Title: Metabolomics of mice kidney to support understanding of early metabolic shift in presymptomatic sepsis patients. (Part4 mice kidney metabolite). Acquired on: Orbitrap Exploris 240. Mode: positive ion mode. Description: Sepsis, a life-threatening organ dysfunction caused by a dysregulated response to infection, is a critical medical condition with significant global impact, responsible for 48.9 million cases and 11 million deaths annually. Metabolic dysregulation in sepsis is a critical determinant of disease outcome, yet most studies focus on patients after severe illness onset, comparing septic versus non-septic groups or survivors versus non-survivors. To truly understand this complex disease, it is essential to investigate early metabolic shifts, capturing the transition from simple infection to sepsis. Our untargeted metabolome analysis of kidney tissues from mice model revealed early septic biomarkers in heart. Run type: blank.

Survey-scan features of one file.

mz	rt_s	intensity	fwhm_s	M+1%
702.537	687	4.5e5	9	47
291.195	687	8.4e4	18	-
73.969	687	7.8e4	7	-
347.125	687	7.1e4	7	-
103.075	687	6.9e4	11	-
502.839	687	6.7e4	9	-
103.050	688	7.9e4	24	-
152.969	688	6.4e4	8	-
207.159	689	6.9e4	3	-
760.464	689	6.9e4	7	-
556.442	689	6.7e4	8	-
131.070	689	6.4e4	10	-
294.920	689	2.9e5	5	-
659.513	689	2.3e5	8	-
548.452	689	2.2e5	26	-
120.102	689	1.2e5	140	-
86.060	689	7.5e4	9	-
135.102	689	6.6e4	9	-
481.817	689	6.4e4	3	-
532.710	689	6.3e4	19	-
343.296	689	6.1e4	5	-
624.237	690	9.3e4	197	-
183.174	690	7.3e4	11	-
127.075	690	7.3e4	4	-
113.096	690	6.4e4	5	-
426.325	690	5.8e4	3	-
700.266	691	1.4e5	82	-
125.032	691	8.1e4	26	-
280.263	691	5.6e4	3	-
491.309	691	9.8e4	29	-
323.916	691	7.8e4	40	-
153.127	692	6.5e4	8	-
804.488	692	6.3e4	5	-
331.889	693	7.6e4	9	-
127.112	693	7.4e4	22	-
661.312	693	2.8e5	98	-
703.575	693	1.5e5	52	-
670.233	693	6.9e4	6	-
268.227	693	6.3e4	5	-
549.455	694	7.4e4	20	-
